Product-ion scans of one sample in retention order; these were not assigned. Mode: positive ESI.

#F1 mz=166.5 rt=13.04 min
strong (>30%): 125.8 143.6 166.6
medium (5-30%): 151.1
weak (<5%): 142.8 161.1

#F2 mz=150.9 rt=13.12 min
strong (>30%): 127.8 150.8
medium (5-30%): 89.0 95.2 106.0 107.1 109.3 110.0 127.0 129.8 132.8 138.6 143.3 145.5

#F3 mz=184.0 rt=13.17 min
strong (>30%): 141.9 142.9 159.6 165.0 183.7
medium (5-30%): 154.8 155.8 160.6 166.1 170.0 171.8 177.9 178.9 180.8

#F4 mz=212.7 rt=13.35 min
strong (>30%): 166.5 183.7 188.8 194.3 195.0 201.6
medium (5-30%): 155.8 170.1 177.1 184.7 197.3 203.8 207.7 210.0

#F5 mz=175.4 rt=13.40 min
strong (>30%): 87.1 134.0 147.6 158.1 163.0 171.3
medium (5-30%): 132.0 151.6 157.2 161.7 164.3 165.2 167.3 172.2

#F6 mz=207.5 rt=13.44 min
strong (>30%): 122.0 123.0
medium (5-30%): 105.1 106.2 149.0 184.9
weak (<5%): 121.0 149.7 180.1 189.1 199.8

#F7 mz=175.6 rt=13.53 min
strong (>30%): 133.9 147.9 162.9 171.4 175.8
medium (5-30%): 87.1 107.9 119.0 133.2 151.6 158.0 161.1 163.7 165.6

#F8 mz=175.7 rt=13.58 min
strong (>30%): 157.8 163.0 166.0 175.6
medium (5-30%): 86.9 96.2 132.9 133.8 142.0 147.0 147.8 164.1 167.3 168.5

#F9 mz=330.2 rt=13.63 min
strong (>30%): 294.1 312.1
medium (5-30%): 184.0 186.0 197.9 200.0 201.9 218.8 277.1 284.5 293.4 295.1 302.7 329.9

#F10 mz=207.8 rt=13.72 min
strong (>30%): 122.0 123.0
medium (5-30%): 105.0 106.3 123.9 133.1 149.1 160.9 163.8 171.7 180.1 189.1 208.0
weak (<5%): 184.9

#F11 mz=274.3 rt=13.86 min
strong (>30%): 274.2
medium (5-30%): 256.2
weak (<5%): 105.9

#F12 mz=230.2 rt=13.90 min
strong (>30%): 230.2
medium (5-30%): 212.1
weak (<5%): 70.6 91.2 172.8 186.1 188.8 213.4 214.8 218.6

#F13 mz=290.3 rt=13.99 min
strong (>30%): 242.2 272.1 290.1
medium (5-30%): 118.2 121.9 232.2 243.1
weak (<5%): 106.3 254.0 260.8 273.3 279.7

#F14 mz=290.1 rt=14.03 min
strong (>30%): 242.1 272.2 290.1
medium (5-30%): 105.9 122.1 271.1
weak (<5%): 88.0 121.3 151.0 209.8 228.4 246.1 254.1 266.9

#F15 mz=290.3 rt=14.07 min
strong (>30%): 242.1 290.3
medium (5-30%): 121.8 189.4 252.1 262.0 263.2 272.2 273.2
weak (<5%): 103.8 246.1 254.1 270.9 274.3

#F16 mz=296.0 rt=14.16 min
strong (>30%): 279.1
medium (5-30%): 261.1 277.1 278.3
weak (<5%): 170.0 195.0 243.2 296.1

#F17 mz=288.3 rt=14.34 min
strong (>30%): 270.1 288.2
medium (5-30%): 88.2 106.1 116.1 252.0 268.9 270.9
weak (<5%): 242.1 278.5

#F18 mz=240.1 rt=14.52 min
strong (>30%): 223.1 240.2
medium (5-30%): 182.9 204.9
weak (<5%): 95.2 108.8 112.7 133.0 135.1 139.0 176.9 196.5 222.1 225.3

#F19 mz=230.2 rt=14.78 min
strong (>30%): 212.2 230.2
weak (<5%): 71.2 96.9 205.5 210.9

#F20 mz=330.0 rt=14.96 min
strong (>30%): 169.8 171.9 277.0 294.0 311.0 312.1 313.2
medium (5-30%): 158.1 189.7 251.7 255.0 270.9 276.0 284.7

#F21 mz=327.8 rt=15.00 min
strong (>30%): 133.0 282.1 309.1 310.1
medium (5-30%): 197.0 211.2 235.2 246.3 263.3 264.1 280.9 292.0 298.5 322.5

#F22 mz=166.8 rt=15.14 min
strong (>30%): 125.8 143.7 166.6
medium (5-30%): 143.0 151.2 160.9
weak (<5%): 109.7 116.5 142.1 148.0 161.9

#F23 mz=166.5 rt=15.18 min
strong (>30%): 125.8 143.7 166.6
medium (5-30%): 161.4
weak (<5%): 107.2 142.9 151.1

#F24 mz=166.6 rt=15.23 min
strong (>30%): 125.8 143.7 166.7
medium (5-30%): 143.1 151.0 161.5
weak (<5%): 121.1 125.2

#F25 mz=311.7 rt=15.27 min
strong (>30%): 294.1
medium (5-30%): 179.0 195.9 276.1 293.0 311.5
weak (<5%): 121.1 128.8 169.9 178.2 186.0 223.2 277.2 300.3

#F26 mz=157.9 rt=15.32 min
strong (>30%): 102.0
medium (5-30%): 46.1 107.0 116.0 124.7 129.9 140.7 142.2 147.6 158.0
weak (<5%): 56.9 127.0

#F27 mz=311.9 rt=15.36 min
strong (>30%): 294.1
medium (5-30%): 178.9 195.8 293.2 295.0
weak (<5%): 155.9 167.1 171.9 177.1 182.0 248.6 276.1 310.4 311.8

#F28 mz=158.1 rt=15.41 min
strong (>30%): 102.1
medium (5-30%): 46.0 106.8 116.0 124.7 129.9 140.9 142.8 158.1
weak (<5%): 132.1 139.0 139.9 141.8 147.8

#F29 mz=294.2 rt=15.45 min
strong (>30%): 276.2 277.1
medium (5-30%): 170.0
weak (<5%): 217.3 241.2 258.9 294.1

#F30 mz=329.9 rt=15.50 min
strong (>30%): 268.2 294.0 329.9
medium (5-30%): 218.1 251.7 266.3 269.2 284.3 286.9 293.1 295.0 311.2 311.9 313.1
